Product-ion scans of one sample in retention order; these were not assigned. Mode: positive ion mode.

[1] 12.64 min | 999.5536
# m/z	norm. int.
337.1035	1.00
338.1071	0.18
685.4359	0.10

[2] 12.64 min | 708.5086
# m/z	norm. int.
365.1352	1.00
607.3918	0.65
663.4531	0.58
551.3276	0.55
495.2666	0.40
608.3962	0.37
496.2666	0.26
366.1373	0.23
664.4559	0.20
552.3345	0.19
686.7928	0.10
455.3084	0.08
439.2041	0.07
705.5648	0.07
706.5901	0.07
553.3481	0.06
687.8008	0.05
706.5619	0.05
367.1315	0.05
337.1025	0.04
311.2940	0.04
609.3926	0.04

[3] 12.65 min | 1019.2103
# m/z	norm. int.
1019.2063	1.00
1016.7262	0.86
1017.2320	0.66
1016.2260	0.64
175.1315	0.31
233.1733	0.22
302.2113	0.20
663.4565	0.18
117.0893	0.16
215.1443	0.15
273.1841	0.15
795.5467	0.15
679.4618	0.13
1014.7480	0.12
157.1221	0.12
505.3348	0.12
331.2307	0.11
355.2802	0.11
476.8394	0.10
354.8950	0.10
159.1351	0.10
680.4596	0.10
738.5049	0.10
621.4233	0.09
447.2999	0.09
186.1234	0.09
476.3327	0.09
1015.7606	0.09
911.6263	0.08
244.1617	0.08
349.2624	0.08
796.5427	0.08
291.2122	0.08
853.5851	0.08
737.5029	0.08
264.1811	0.08

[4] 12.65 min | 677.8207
# m/z	norm. int.
663.4524	1.00
607.3907	0.55
365.1359	0.41
664.4580	0.29
337.1035	0.21
551.3298	0.14
608.3925	0.14
366.1403	0.06
338.1095	0.04
552.3281	0.04

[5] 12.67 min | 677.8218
# m/z	norm. int.
663.4534	1.00
365.1346	0.66
607.3902	0.47
664.4536	0.30
337.1037	0.27
551.3258	0.15
366.1371	0.15
608.3944	0.14
338.1068	0.05

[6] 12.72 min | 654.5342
# m/z	norm. int.
337.1038	1.00
338.1085	0.37
654.5296	0.16
339.1097	0.06
651.5537	0.04

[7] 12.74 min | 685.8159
# m/z	norm. int.
447.2900	1.00
175.1321	1.00
186.1246	0.98
233.1752	0.87
621.4171	0.86
389.2505	0.83
505.3332	0.78
117.0917	0.73
679.4601	0.67
563.3759	0.55
273.1856	0.55
215.1436	0.54
157.1208	0.45
467.3077	0.42
496.3265	0.41
302.2051	0.37
448.2964	0.36
409.2675	0.35
291.2172	0.35
244.1673	0.35
380.2471	0.34
115.0749	0.33
467.8126	0.31
438.2883	0.29
108.0855	0.28
506.3430	0.27
409.7676	0.25
331.2205	0.25
564.3828	0.25
680.4657	0.24
525.3492	0.23
313.1969	0.21
487.3236	0.20
496.8332	0.20
622.4228	0.19
351.2238	0.19

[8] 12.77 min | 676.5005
# m/z	norm. int.
365.1346	1.00
337.1047	0.54
366.1361	0.21
663.4496	0.12
607.3887	0.10
338.1064	0.08
117.0904	0.07
175.1298	0.07
389.2545	0.05
226.9522	0.05
233.1700	0.04
115.0740	0.04
447.3003	0.04
186.1270	0.04

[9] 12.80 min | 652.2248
# m/z	norm. int.
337.1034	1.00
338.1070	0.23
255.2294	0.06

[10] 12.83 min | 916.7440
# m/z	norm. int.
309.2808	1.00
916.7520	0.59
913.7115	0.15
226.9488	0.15
337.1057	0.12
175.1339	0.12
914.6816	0.12
291.2154	0.11
780.5529	0.11
365.1312	0.11
310.2889	0.10
441.3521	0.10
852.6965	0.09
153.0963	0.09
305.2378	0.09
337.2269	0.09
912.6799	0.09
615.4374	0.08
117.0899	0.08
542.9279	0.08
755.5577	0.08
365.2515	0.08
640.4377	0.08
301.2096	0.08
295.1901	0.08
701.5261	0.08
850.6780	0.08
125.0956	0.07
371.1562	0.07
779.5205	0.07
353.3229	0.07
447.2944	0.07
571.4474	0.07
613.4838	0.07
619.4887	0.07
542.3862	0.07

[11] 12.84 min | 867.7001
# m/z	norm. int.
867.7120	1.00
865.6886	0.65
593.2654	0.43
533.2703	0.43
864.6672	0.30
309.2746	0.29
226.9503	0.29
864.7072	0.26
283.2633	0.26
592.2722	0.26
202.1175	0.24
550.4849	0.23
228.1841	0.21
219.1820	0.21
865.6239	0.20
259.2128	0.19
822.0334	0.18
186.1410	0.18
103.0397	0.17
105.0736	0.17
216.9292	0.17
641.4467	0.17
157.0852	0.17
397.2899	0.17
515.3419	0.16
590.3651	0.16
123.1207	0.16
115.0888	0.15
99.0790	0.15
687.8104	0.15
123.0380	0.15
429.2959	0.14
750.6125	0.14
549.4869	0.14
191.1044	0.14
132.9822	0.14

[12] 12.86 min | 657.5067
# m/z	norm. int.
317.1694	1.00
654.5400	0.93
655.5323	0.41
657.5039	0.36
309.2776	0.30
307.2638	0.26
310.2803	0.24
318.1747	0.20
311.2929	0.17
339.1081	0.17
345.2012	0.16
158.9614	0.15
347.2218	0.15
308.2603	0.14
319.1856	0.12
330.2490	0.12
226.9455	0.12
283.2631	0.11
553.3593	0.11
401.2615	0.11
365.1305	0.10
343.2232	0.09
371.2519	0.09
338.1024	0.08
375.2474	0.08
373.2318	0.08
172.1020	0.08
468.4199	0.08
95.9257	0.07
317.2083	0.07
149.1313	0.07
371.3081	0.07
655.4717	0.07
201.1604	0.07
216.0699	0.07
218.1194	0.07

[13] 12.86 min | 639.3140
# m/z	norm. int.
325.1988	1.00
337.1040	0.79
283.2569	0.33
636.5354	0.29
637.5316	0.24
338.1061	0.19
622.6067	0.17
311.2893	0.12
158.9637	0.12
310.2931	0.11
312.3107	0.11
637.5852	0.10
107.0865	0.10
269.1386	0.10
365.1398	0.10
165.0938	0.09
284.2745	0.09
326.1906	0.09
337.2001	0.09
163.0006	0.09
600.5707	0.08
161.0131	0.08
275.1543	0.08
636.9366	0.08
95.0850	0.08
219.2049	0.08
233.0187	0.07
335.2940	0.07
161.1353	0.07
403.8348	0.07
151.0979	0.07
300.2938	0.07
329.2049	0.07
330.2543	0.07
231.0648	0.07
400.0846	0.06

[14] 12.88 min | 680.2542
# m/z	norm. int.
365.1350	1.00
337.1026	0.56
366.1374	0.26
389.2510	0.18
447.2936	0.17
563.3741	0.15
621.4152	0.14
338.1055	0.13
505.3274	0.12
117.0908	0.12
175.1332	0.11
233.1764	0.11
157.1239	0.07
331.2092	0.07
663.4510	0.07
551.3286	0.06
115.0749	0.06
506.3326	0.06
99.0796	0.05
607.3864	0.05
108.0839	0.05
291.2140	0.04

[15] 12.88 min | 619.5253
# m/z	norm. int.
619.5236	1.00
311.2913	0.10
312.2991	0.09
617.4792	0.06
310.2788	0.06
337.0995	0.05
616.5245	0.04
354.2044	0.04
312.3384	0.04
345.1941	0.04
303.1976	0.03
334.2052	0.03
261.2436	0.03
177.1109	0.03
184.9915	0.03
617.4169	0.03
207.1328	0.03
275.1632	0.03
311.2030	0.03
383.3564	0.03
264.2717	0.03
540.2297	0.03
147.1143	0.02
211.0611	0.02
161.1305	0.02
236.0258	0.02
481.2543	0.02
375.0030	0.02
183.1118	0.02

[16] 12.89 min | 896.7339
# m/z	norm. int.
283.2600	1.00
896.7357	0.28
894.5597	0.26
893.7338	0.22
158.9657	0.18
175.1357	0.17
539.2341	0.16
894.6835	0.15
615.2529	0.15
271.2572	0.13
894.7293	0.13
283.1729	0.12
761.6024	0.12
121.1012	0.11
323.9023	0.10
317.2079	0.10
177.1113	0.10
892.6423	0.10
226.9449	0.10
476.8286	0.10
95.0474	0.10
367.1328	0.10
585.3290	0.09
365.1337	0.09
279.2460	0.09
164.1527	0.09
430.9118	0.09
540.2449	0.09
305.2035	0.09
529.4144	0.09
217.1933	0.08
893.6414	0.08
198.0835	0.08
729.4182	0.08
585.2695	0.08
215.1781	0.08

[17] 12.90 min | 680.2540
# m/z	norm. int.
365.1355	1.00
337.1041	0.50
366.1384	0.25
447.2924	0.16
505.3337	0.16
175.1324	0.13
563.3755	0.12
338.1092	0.11
117.0893	0.10
233.1744	0.09
389.2489	0.09
621.4195	0.08
115.0752	0.07
157.1197	0.06
506.3399	0.05
108.0870	0.05
607.3926	0.04

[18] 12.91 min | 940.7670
# m/z	norm. int.
283.2575	1.00
940.7637	0.52
284.2542	0.16
281.2460	0.12
595.4649	0.12
938.7463	0.11
937.7700	0.10
231.1358	0.10
350.2836	0.09
596.4686	0.09
203.1254	0.09
806.6005	0.09
285.2663	0.09
496.8409	0.09
880.6551	0.09
406.9377	0.08
937.6835	0.08
395.3697	0.08
177.1091	0.07
936.6794	0.07
937.8351	0.07
125.0881	0.07
484.3477	0.07
309.1338	0.07
509.4016	0.07
95.0475	0.07
133.0882	0.07
262.2948	0.07
379.2471	0.07
690.4784	0.07
528.4322	0.07
775.6435	0.07
218.9294	0.07
632.5184	0.07
293.2513	0.06
391.1500	0.06

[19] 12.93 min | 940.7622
# m/z	norm. int.
283.2616	1.00
940.7506	0.45
284.2645	0.39
937.7279	0.14
301.1823	0.13
226.9477	0.10
806.5894	0.09
937.6801	0.08
415.2415	0.08
938.6811	0.08
215.1428	0.08
315.2889	0.08
484.2516	0.08
221.1648	0.08
294.9348	0.08
365.1534	0.08
241.1506	0.07
368.7399	0.07
307.2658	0.07
201.1138	0.07
415.3422	0.07
143.1013	0.06
194.1240	0.06
284.1782	0.06
858.6454	0.06
572.4687	0.06
331.2181	0.06
735.6319	0.06
255.1475	0.06
409.3812	0.06
404.9507	0.05
278.2206	0.05
936.7011	0.05
149.0996	0.05
183.1318	0.05
466.2940	0.05

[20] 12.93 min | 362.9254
# m/z	norm. int.
163.0761	1.00
105.0341	0.89
164.0805	0.51
158.9639	0.20
243.0969	0.14
105.0615	0.12
90.9800	0.07
192.9169	0.07
361.2343	0.07
226.9499	0.06

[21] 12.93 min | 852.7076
# m/z	norm. int.
283.2639	1.00
852.7125	0.52
337.1071	0.50
849.6962	0.26
539.4359	0.20
850.6879	0.19
338.1110	0.15
720.6032	0.14
567.4279	0.11
849.6492	0.10
90.9756	0.10
284.2621	0.10
226.9526	0.10
451.2870	0.09
567.4631	0.09
367.3471	0.08
157.1227	0.08
540.4525	0.08
163.1120	0.08
518.4789	0.08
564.3721	0.08
413.2722	0.08
393.1276	0.08
233.1675	0.08
397.3611	0.08
219.1152	0.07
372.3219	0.07
565.4190	0.07
424.3584	0.07
783.5402	0.07
151.1142	0.07
199.1234	0.07
300.0546	0.07
133.0835	0.07
239.2459	0.07
336.2184	0.07

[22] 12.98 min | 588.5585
# m/z	norm. int.
283.2649	1.00
333.2797	0.11
284.2625	0.10
366.1324	0.09
276.0940	0.08
281.2411	0.08
225.1665	0.08
235.2431	0.08
413.1993	0.07
143.0880	0.07
161.1308	0.06
151.1507	0.06
586.5598	0.05
449.3254	0.05
463.3996	0.05
261.1073	0.05
266.2598	0.05
276.0390	0.05
310.2942	0.05
365.1349	0.05
311.2959	0.04
427.7950	0.04

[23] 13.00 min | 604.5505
# m/z	norm. int.
255.2309	1.00
365.1342	0.43
291.1989	0.23
256.2341	0.20
284.2687	0.15
602.4850	0.13
292.2152	0.11
283.2660	0.10
257.2343	0.10
295.2020	0.08
233.1182	0.07
317.2069	0.07
601.4755	0.07
226.9529	0.06
501.2452	0.06
158.9549	0.06
263.1032	0.06
203.1789	0.06
245.9467	0.06
267.1534	0.06
365.2639	0.05
135.1109	0.05
366.1263	0.05
181.1270	0.05
241.2155	0.05
195.0994	0.05
525.8554	0.05
338.1151	0.05
309.2764	0.05
90.0617	0.05
139.1102	0.05
279.9960	0.05
263.9474	0.04
395.3628	0.04

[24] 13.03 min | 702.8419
# m/z	norm. int.
365.1347	1.00
307.2620	0.33
311.2955	0.30
233.1768	0.23
157.1276	0.23
445.2737	0.20
226.9475	0.18
185.1144	0.17
331.2051	0.17
700.5822	0.17
699.5557	0.16
387.2278	0.14
175.1295	0.13
446.2798	0.12
619.3941	0.12
561.3598	0.11
677.4534	0.11
227.1699	0.11
467.3015	0.11
225.1621	0.11
467.8074	0.10
622.4142	0.10
563.3793	0.10
437.2815	0.10
118.0941	0.10
389.2558	0.10
400.2603	0.10
503.3289	0.10
186.1223	0.09
679.4815	0.09
232.1721	0.09
465.3764	0.09
132.0748	0.09
337.1001	0.09
621.4168	0.09
173.1283	0.09

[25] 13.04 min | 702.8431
# m/z	norm. int.
365.1354	1.00
117.0904	0.47
233.1755	0.36
307.2616	0.34
505.3436	0.25
204.1564	0.23
163.0721	0.20
115.0727	0.20
99.0801	0.18
447.2923	0.17
700.6089	0.17
445.2802	0.17
215.1447	0.17
621.4329	0.16
563.3785	0.15
503.3285	0.15
430.9250	0.14
582.3843	0.14
208.1498	0.13
308.2611	0.13
231.1649	0.13
157.1236	0.13
352.3206	0.13
373.2704	0.12
118.0964	0.12
700.5510	0.12
429.2767	0.12
347.2201	0.12
273.1937	0.12
175.1362	0.12
185.1107	0.12
678.4504	0.11
217.1781	0.11
612.4074	0.11
344.1463	0.11
699.5493	0.11

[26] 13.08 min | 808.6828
# m/z	norm. int.
283.2607	1.00
284.2655	0.19
149.1298	0.10
806.6278	0.09
161.1360	0.09
107.0842	0.07
795.5456	0.07
151.1174	0.06
395.2465	0.06
118.1246	0.06
307.2675	0.06
523.3743	0.06
171.1170	0.05
805.6287	0.05
222.1253	0.05
445.2971	0.05
177.1618	0.05
137.0965	0.05
463.4195	0.05
281.2375	0.05
227.2306	0.05
413.2259	0.05
175.1296	0.05
244.1618	0.04
395.3043	0.04
173.1378	0.04
622.4166	0.04
263.2405	0.04
443.2822	0.04
753.6733	0.04
284.3026	0.04
349.2667	0.04
153.0935	0.04
655.3749	0.04

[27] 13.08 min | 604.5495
# m/z	norm. int.
255.2301	1.00
365.1364	0.58
256.2334	0.12
261.1089	0.11
283.2822	0.09
601.4810	0.09
133.0871	0.09
291.1871	0.08
395.3787	0.07
242.1938	0.07
162.0475	0.07
366.1388	0.07
81.0749	0.06
179.0712	0.06
227.1816	0.06
233.9144	0.06
322.2725	0.06
260.0966	0.06
295.1974	0.06
239.9798	0.06
270.2610	0.06
563.3426	0.06
287.2876	0.06
293.2002	0.05
159.1137	0.05
164.9173	0.05
471.4098	0.05
213.1567	0.05
261.1432	0.05
262.1475	0.05
308.1917	0.05
209.0718	0.04
191.1729	0.04
284.8132	0.04
397.3696	0.04
284.2688	0.04

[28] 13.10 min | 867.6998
# m/z	norm. int.
867.6892	1.00
865.6895	0.65
593.2729	0.61
592.2621	0.46
581.4022	0.42
226.9484	0.39
533.2497	0.33
594.2624	0.31
177.1306	0.28
309.2777	0.27
341.2094	0.25
864.6757	0.24
299.2780	0.22
864.7740	0.21
388.8439	0.21
508.9367	0.20
155.1129	0.18
408.3797	0.18
133.0842	0.18
223.2044	0.18
307.2606	0.17
365.1337	0.16
279.1958	0.16
496.3673	0.16
161.1301	0.16
609.4311	0.16
111.0784	0.15
506.4037	0.15
157.1176	0.15
461.3534	0.15
863.6438	0.15
865.6275	0.15
159.1106	0.14
393.3514	0.14
537.3723	0.14
141.0555	0.14

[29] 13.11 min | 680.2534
# m/z	norm. int.
365.1345	1.00
337.1037	0.42
366.1381	0.21
338.1079	0.07

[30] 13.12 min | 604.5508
# m/z	norm. int.
255.2304	1.00
365.1328	0.72
256.2368	0.41
366.1439	0.19
283.2633	0.15
367.1398	0.14
602.4930	0.13
133.1040	0.13
209.0740	0.11
297.2798	0.11
291.1892	0.09
395.3611	0.09
234.0117	0.08
198.9583	0.07
400.2696	0.07
107.9685	0.06
295.2133	0.06
601.4724	0.06
210.0794	0.06
177.1629	0.06
298.0715	0.06
493.3227	0.06
304.9577	0.05
226.9427	0.05
261.1081	0.05
474.4058	0.05
190.0501	0.05
290.9530	0.05
198.8820	0.05
255.1771	0.04
284.2672	0.04
292.1982	0.04
540.4735	0.04
159.1188	0.04
163.0958	0.04

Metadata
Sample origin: Homo sapiens
Instrument: maXis
Study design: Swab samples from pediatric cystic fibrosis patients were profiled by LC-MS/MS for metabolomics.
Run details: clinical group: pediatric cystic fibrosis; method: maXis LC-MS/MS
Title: Pediatric CF samples
Accession: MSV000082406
